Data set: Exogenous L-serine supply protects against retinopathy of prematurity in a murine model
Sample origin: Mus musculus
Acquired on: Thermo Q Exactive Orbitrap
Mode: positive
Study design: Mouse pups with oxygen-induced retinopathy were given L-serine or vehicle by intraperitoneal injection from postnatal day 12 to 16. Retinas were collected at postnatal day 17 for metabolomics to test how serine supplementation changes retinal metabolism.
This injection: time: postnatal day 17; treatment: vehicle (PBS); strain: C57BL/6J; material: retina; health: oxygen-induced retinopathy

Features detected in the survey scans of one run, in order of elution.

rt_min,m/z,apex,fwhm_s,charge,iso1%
11.61,152.056,4.1e4,17,-,-
11.63,123.055,8.1e4,25,-,-
11.63,96.069,3.8e4,12,-,-
11.63,144.950,3.4e4,15,-,-
11.63,191.066,2.6e4,5,-,-
11.65,241.048,2.2e5,14,-,-
11.65,137.045,7.3e4,14,-,-
11.65,198.123,4.6e4,80,-,-
11.65,115.123,4.2e4,50,-,-
11.67,255.064,1.6e5,13,-,-
11.67,132.037,1.4e5,13,-,-
11.67,345.105,1.1e5,9,-,-
11.67,97.076,4.8e4,15,-,-
11.67,139.018,4.6e4,12,-,-
11.67,223.044,4.2e4,18,-,-
11.67,115.095,3.0e4,14,-,-
11.69,174.087,1.7e5,35,-,-
11.69,68.050,1.6e5,12,-,-
11.69,146.081,1.5e5,21,-,-
11.69,361.170,7.3e4,10,-,-
11.69,473.119,3.6e4,7,-,-
11.69,442.927,3.5e4,9,-,-
11.71,103.956,1.2e5,31,-,-
11.71,229.117,1.1e5,64,-,-
11.73,298.052,2.2e5,13,-,-
11.73,98.060,1.7e5,10,-,-
11.75,69.867,7.0e4,8,-,-
11.77,84.675,1.6e5,11,-,-
11.77,100.112,9.4e4,11,-,-
11.77,162.680,8.7e4,13,-,-
11.77,78.356,8.7e4,13,-,-
11.77,827.636,7.8e4,5,-,-
11.77,88.456,7.3e4,17,-,-
11.77,91.205,6.9e4,9,-,-
11.77,100.644,5.0e4,13,-,-
11.77,87.492,4.2e4,14,-,-
11.80,84.676,1.8e5,8,-,-
11.80,157.258,1.7e5,11,-,-
11.80,100.645,1.6e5,10,-,-
11.80,69.892,1.5e5,11,-,-
11.80,905.826,1.1e5,21,-,-
11.80,398.032,9.6e4,15,-,-
11.80,88.399,9.6e4,12,-,-
11.80,523.047,9.5e4,11,-,-
11.80,97.992,9.1e4,14,-,-
11.80,78.326,8.0e4,12,-,-
11.80,82.129,7.3e4,12,-,-
11.80,85.938,6.2e4,7,-,-
11.80,83.370,5.9e4,12,-,-
11.82,323.217,2.4e5,7,-,-
11.82,78.357,2.2e5,8,-,-
11.82,161.546,1.6e5,11,-,-
11.82,115.536,1.5e5,12,-,-
11.82,162.681,1.4e5,11,-,-
11.82,152.070,1.4e5,13,-,-
11.82,279.572,1.3e5,12,-,-
11.82,162.361,1.2e5,11,-,-
11.82,69.867,1.0e5,12,-,-
11.82,125.996,8.5e4,16,-,-
11.82,67.615,7.9e4,9,-,-
11.82,115.592,7.5e4,16,-,-
11.82,83.790,6.3e4,11,-,-
11.82,367.853,5.1e4,12,-,-
11.85,161.539,2.5e5,13,-,-
11.85,367.149,2.2e5,10,-,-
11.85,110.071,1.4e5,14,-,-
11.85,353.831,1.4e5,12,-,-
11.85,773.076,1.2e5,16,-,-
11.85,127.032,9.3e4,7,-,-
11.85,827.678,9.1e4,11,-,-
11.85,286.139,8.9e4,21,-,-
11.85,105.954,6.6e4,33,-,-
11.85,81.519,5.8e4,12,-,-
11.87,162.687,2.4e5,13,-,-
11.87,245.112,2.4e5,8,-,-
11.87,191.102,1.5e5,7,-,-
11.87,168.076,1.5e5,16,-,-
11.87,221.852,1.3e5,7,-,-
11.87,133.994,1.2e5,15,-,-
11.87,574.770,8.0e4,8,-,-
11.87,91.686,7.8e4,14,-,-
11.87,86.097,7.6e4,11,-,-
11.87,489.745,7.3e4,8,-,-
11.87,348.070,6.4e4,8,-,-
11.91,165.021,2.1e5,11,-,-
11.91,142.050,1.4e5,5,-,-
11.91,314.074,9.5e4,6,-,-
11.93,259.092,9.9e4,7,-,-
11.96,277.116,1.0e5,8,-,-
11.98,215.069,9.3e4,5,-,-
12.00,78.357,2.3e5,13,-,-
12.00,115.536,1.5e5,16,-,-
12.00,69.867,1.2e5,11,-,-
12.00,82.953,8.1e4,21,-,-
12.03,90.071,2.4e5,14,-,-
12.03,88.458,2.2e5,17,-,-
12.03,158.153,1.2e5,26,-,-
12.03,92.170,1.2e5,8,-,-
12.03,629.046,1.1e5,19,-,-
12.03,91.205,1.1e5,19,-,-
12.03,88.459,1.1e5,25,-,-
12.03,85.720,1.1e5,25,-,-
12.03,85.285,5.9e4,5,-,-
12.05,135.084,2.2e5,14,-,-
12.05,264.142,1.8e5,12,-,-
12.05,115.538,1.8e5,19,-,-
12.05,519.230,1.7e5,5,-,-
12.05,100.646,1.7e5,11,-,-
12.05,462.155,1.3e5,21,-,-
12.05,237.022,1.2e5,16,-,-
12.05,85.070,9.1e4,19,-,-
12.05,69.892,8.4e4,22,-,-
12.07,131.660,1.6e5,13,-,-
12.07,353.834,1.6e5,22,-,-
12.07,78.327,1.5e5,17,-,-
12.07,462.149,1.5e5,30,-,-
12.07,629.034,1.4e5,20,-,-
12.07,226.453,1.2e5,17,-,-
12.07,86.158,1.1e5,15,-,-
12.07,100.600,9.5e4,21,-,-
12.07,78.388,9.3e4,18,-,-
12.07,69.919,7.8e4,30,-,-
12.07,86.821,7.6e4,17,-,-
12.07,68.075,7.3e4,19,-,-
12.07,87.717,7.3e4,27,-,-
12.09,78.357,2.6e5,20,-,-
12.09,69.893,1.9e5,8,-,-
12.09,88.457,1.8e5,15,-,-
12.09,133.995,1.8e5,18,-,-
12.09,100.646,1.8e5,17,-,-
12.09,69.867,1.2e5,21,-,-
12.09,67.310,1.0e5,16,-,-
12.09,90.491,9.8e4,33,-,-
12.09,115.482,9.7e4,20,-,-
12.09,94.651,8.5e4,21,-,-
12.09,70.289,8.3e4,20,-,-
12.09,88.399,8.3e4,16,-,-
12.09,100.691,7.7e4,12,-,-
12.09,76.503,7.3e4,25,-,-
12.09,89.088,6.7e4,13,-,-
12.11,131.660,2.2e5,13,-,-
12.11,132.495,2.1e5,15,-,-
12.11,84.676,1.9e5,14,-,-
12.11,157.259,1.5e5,20,-,-
12.11,226.454,1.2e5,8,-,-
12.11,84.511,1.1e5,18,-,-
12.11,72.055,1.1e5,17,-,-
12.11,83.370,1.1e5,11,-,-
12.11,67.615,9.8e4,16,-,-
12.11,87.718,9.1e4,13,-,-
12.11,82.746,8.6e4,14,-,-
12.11,85.939,8.4e4,10,-,-
12.11,88.857,8.3e4,23,-,-
12.11,84.427,6.7e4,9,-,-
12.13,78.358,2.3e5,8,-,-
12.13,235.024,2.2e5,16,-,-
12.13,279.573,1.6e5,17,-,-
12.13,187.150,1.3e5,17,-,-
12.13,91.686,1.2e5,16,-,-
12.13,78.358,1.1e5,10,-,-
12.13,81.116,1.1e5,23,-,-
12.13,92.658,9.4e4,14,-,-
12.13,89.785,9.3e4,23,-,-
12.13,217.014,8.9e4,14,-,-
12.13,78.376,8.3e4,17,-,-
12.15,84.675,2.2e5,5,-,-
12.15,69.893,1.8e5,19,-,-
12.15,90.071,1.4e5,9,-,-
12.15,78.326,1.3e5,17,-,-
12.15,905.813,1.2e5,18,-,-
12.15,84.512,1.0e5,6,-,-
12.15,85.029,9.5e4,13,-,-
12.15,79.042,9.0e4,13,-,-
12.15,305.145,7.3e4,6,-,-
12.18,827.654,9.7e4,9,-,-
12.18,77.244,7.2e4,9,-,-
12.20,131.047,1.7e5,9,-,-
12.20,235.092,1.2e5,8,-,-
12.22,231.097,1.4e5,6,-,-
12.22,100.644,1.1e5,8,-,-
12.24,120.065,1.9e5,15,-,-
12.24,103.955,1.4e5,6,-,-
12.26,84.059,1.2e5,12,-,-
12.26,147.983,7.5e4,8,-,-
12.28,174.087,1.0e5,50,-,-
12.28,562.153,7.3e4,9,-,-
12.28,353.836,5.3e4,10,-,-
12.28,278.909,3.5e4,13,-,-
12.28,67.310,2.9e4,9,-,-
12.28,88.627,2.7e4,9,-,-
12.30,276.118,2.3e5,16,-,-
12.30,144.101,2.0e5,12,-,-
12.30,162.075,2.0e5,17,-,-
12.30,256.262,1.2e5,58,-,-
12.30,667.081,9.6e4,13,-,-
12.30,205.081,7.7e4,18,-,-
12.30,129.039,7.6e4,8,-,-
12.30,237.910,7.6e4,10,-,-
12.30,105.954,6.6e4,16,-,-
12.30,170.039,6.4e4,8,-,-
12.30,146.081,5.0e4,24,-,-
12.30,67.159,3.8e4,23,-,-
12.30,230.095,3.1e4,8,-,-
12.30,103.076,2.4e4,11,-,-
12.33,277.096,1.1e5,12,-,-
12.33,219.004,7.9e4,11,-,-
12.33,203.102,7.3e4,9,-,-
12.33,130.063,7.3e4,8,-,-
12.33,347.936,7.0e4,8,-,-
12.33,132.060,6.8e4,15,-,-
12.33,111.027,6.2e4,8,-,-
12.33,292.006,5.6e4,9,-,-
12.33,102.128,4.2e4,8,-,-
12.33,177.087,3.3e4,26,-,-
12.33,237.015,3.1e4,11,-,-
12.33,82.053,2.9e4,12,-,-
12.35,262.102,1.2e5,11,-,-
12.35,93.045,1.1e5,8,-,-
12.35,335.073,9.4e4,8,-,-
12.35,218.126,4.9e4,8,-,-
12.35,357.212,4.6e4,9,-,-
12.35,427.903,3.8e4,8,-,-
12.35,107.061,3.6e4,12,-,-
12.35,538.082,3.0e4,8,-,-
12.35,89.785,2.4e4,25,-,-
12.38,216.062,4.3e4,9,-,-
12.38,303.046,3.9e4,7,-,-
12.38,335.063,3.4e4,9,-,-
12.38,187.126,2.2e4,9,-,-
12.40,264.038,1.1e5,11,-,-
12.40,147.010,8.3e4,96,-,-
12.40,158.081,5.9e4,13,-,-
12.40,462.146,3.0e4,7,-,-
12.40,273.036,2.9e4,9,-,-
12.42,120.065,2.0e5,15,-,-
12.42,378.070,1.5e5,8,-,-
12.42,176.961,1.4e5,20,-,-
12.42,200.997,1.4e5,20,-,-
12.42,256.927,1.2e5,14,-,-
12.42,360.059,7.6e4,11,-,-
12.42,123.055,6.5e4,57,-,-
12.42,358.875,2.7e4,7,-,-
12.42,176.037,2.4e4,6,-,-
12.44,170.057,1.6e5,12,-,-
12.44,198.027,1.0e5,12,-,-
12.44,144.950,3.8e4,46,-,-
12.44,416.859,3.6e4,8,-,-
12.44,225.126,3.0e4,12,-,-
12.44,218.984,2.8e4,11,-,-
12.44,146.027,2.4e4,12,-,-
12.46,414.116,2.3e5,7,-,-
12.46,98.984,1.4e5,18,-,-
12.46,280.963,8.0e4,18,-,-
12.46,336.893,5.3e4,19,-,-
12.46,135.084,4.6e4,13,-,-
12.46,141.138,3.9e4,42,-,-
12.46,69.034,3.3e4,12,-,-
12.46,185.055,2.3e4,6,-,-
12.48,102.055,2.3e5,11,-,-
12.48,451.166,2.1e5,8,1,24
12.48,241.081,1.0e5,8,-,-
12.48,203.138,6.2e4,8,-,-
12.48,305.000,5.7e4,7,-,-
12.48,305.193,5.5e4,7,-,-
12.48,156.111,5.1e4,13,-,-
12.48,132.022,4.6e4,17,-,-
12.48,332.155,4.2e4,11,-,-
12.48,136.021,3.6e4,23,-,-
12.48,78.326,2.6e4,33,-,-
12.50,82.066,1.8e5,10,-,-
12.50,158.044,1.4e5,8,-,-
12.50,263.086,1.4e5,8,-,-
12.50,190.118,1.3e5,10,-,-
12.50,631.169,1.1e5,6,-,-
12.50,269.076,1.1e5,8,-,-
12.50,343.053,1.0e5,8,-,-
12.50,224.094,7.7e4,56,-,-
12.50,609.187,6.0e4,6,-,-
12.50,245.076,5.7e4,8,-,-
12.50,131.081,5.0e4,10,-,-
12.50,84.676,4.5e4,8,-,-
12.50,436.166,4.3e4,7,-,-
12.50,173.091,3.9e4,8,-,-
12.50,156.101,3.8e4,8,-,-
12.50,171.076,3.6e4,16,-,-
12.50,827.666,3.5e4,8,-,-
12.50,574.771,3.3e4,6,-,-
12.50,347.242,2.4e4,35,-,-
12.50,119.084,2.2e4,15,-,-
12.53,133.083,1.2e5,15,-,-
12.53,118.109,7.8e4,12,-,-
12.53,136.039,7.1e4,8,-,-
12.53,139.018,5.9e4,29,-,-
12.53,574.760,4.2e4,12,-,-
12.53,240.099,4.2e4,10,-,-
12.55,360.122,6.5e4,10,-,-
12.55,78.357,4.4e4,10,-,-
12.55,127.087,3.5e4,16,-,-
12.55,145.013,3.5e4,38,-,-
12.55,69.011,2.6e4,14,-,-
12.55,82.129,2.5e4,19,-,-
12.55,118.064,2.3e4,10,-,-
12.58,86.097,1.7e5,15,-,-
12.58,284.105,7.3e4,10,-,-
12.58,118.110,4.3e4,11,-,-
12.58,133.995,4.0e4,20,-,-
12.58,389.178,2.9e4,10,-,-
12.58,318.076,2.4e4,11,-,-
12.58,86.599,2.3e4,30,-,-
12.58,88.459,2.3e4,19,-,-
12.58,85.720,2.2e4,11,-,-
12.60,98.984,2.5e5,11,-,-
12.60,280.091,2.5e5,11,-,-
12.60,362.082,1.1e5,8,-,-
12.60,342.112,6.3e4,11,-,-
12.60,134.044,6.2e4,12,-,-
12.60,277.138,4.9e4,8,-,-
12.60,74.072,3.4e4,16,-,-
12.60,257.809,3.0e4,7,-,-
12.60,506.097,3.0e4,12,-,-
12.60,629.031,2.6e4,7,-,-
12.60,84.640,2.4e4,30,-,-
12.60,67.615,2.2e4,16,-,-
12.62,146.086,2.3e5,6,-,-
12.62,125.071,8.4e4,46,-,-
12.62,78.357,5.4e4,20,-,-
12.62,188.037,5.3e4,21,-,-
12.62,304.024,5.2e4,6,-,-
12.62,291.081,4.7e4,5,-,-
12.62,207.123,4.6e4,22,-,-
12.62,166.062,3.9e4,8,-,-
12.62,177.099,3.7e4,9,-,-
12.62,104.088,3.5e4,7,-,-
12.62,140.010,3.5e4,12,-,-
12.62,258.410,3.2e4,11,-,-
12.62,361.086,2.6e4,5,-,-
12.64,152.056,1.3e5,12,-,-
12.64,130.097,5.9e4,8,-,-
12.64,266.122,3.6e4,6,-,-
12.64,191.066,3.3e4,10,-,-
12.64,104.088,2.4e4,10,-,-
12.66,147.114,9.9e4,11,-,-
12.66,81.045,7.9e4,61,-,-
12.66,170.092,7.3e4,22,-,-
12.66,217.154,6.3e4,19,-,-
12.66,92.047,4.8e4,9,-,-
12.66,132.964,3.4e4,45,-,-
12.66,462.154,3.1e4,12,-,-
12.66,78.327,2.7e4,24,-,-
12.66,186.185,2.3e4,41,-,-
12.66,303.215,2.2e4,28,-,-
12.69,334.123,1.2e5,8,-,-
12.69,74.061,7.9e4,55,-,-
12.69,150.076,6.4e4,8,-,-
12.69,100.056,5.8e4,11,-,-
12.69,149.023,5.4e4,53,-,-
12.69,130.076,5.0e4,18,-,-
12.69,198.123,4.1e4,16,-,-
12.69,86.065,3.4e4,8,-,-
12.69,260.171,2.9e4,11,-,-
12.69,358.875,2.6e4,8,-,-
12.71,93.045,2.3e5,12,-,-
12.71,164.084,1.6e5,11,-,-
12.71,95.061,1.6e5,13,-,-
12.71,157.073,1.1e5,13,-,-
12.71,79.044,1.0e5,11,-,-
12.71,278.909,5.8e4,12,-,-
12.71,316.078,5.7e4,5,-,-
12.71,102.071,5.1e4,13,-,-
12.71,112.087,4.5e4,18,-,-
12.71,111.068,4.2e4,16,-,-
12.71,77.037,2.7e4,10,-,-
12.73,405.160,2.1e5,8,1,13
12.73,361.182,9.6e4,10,-,-
12.73,263.073,9.3e4,7,-,-
12.73,117.076,4.9e4,5,-,-
12.73,146.142,3.6e4,7,-,-
12.73,82.053,2.9e4,11,-,-
12.73,103.076,2.4e4,34,-,-
12.73,138.599,2.3e4,9,-,-
12.73,100.040,2.2e4,19,-,-
12.76,146.061,2.3e5,9,-,-
12.76,278.124,2.1e5,12,1,15
12.76,156.042,1.3e5,11,-,-
12.76,334.034,9.0e4,12,-,-
12.76,89.068,8.9e4,13,-,-
12.76,76.028,7.6e4,14,-,-
12.76,110.051,4.4e4,14,-,-
12.76,164.091,4.0e4,33,-,-
12.76,316.123,3.8e4,7,-,-
12.76,148.003,2.6e4,15,-,-
12.76,574.745,2.2e4,5,-,-
12.78,163.061,6.8e4,12,-,-
12.78,283.018,3.6e4,7,-,-
12.78,198.943,3.4e4,15,-,-
12.78,117.066,3.0e4,9,-,-
12.78,249.071,2.9e4,8,-,-
12.78,254.938,2.7e4,23,-,-
12.80,118.037,2.1e5,5,-,-
12.80,261.036,1.9e5,10,1,7
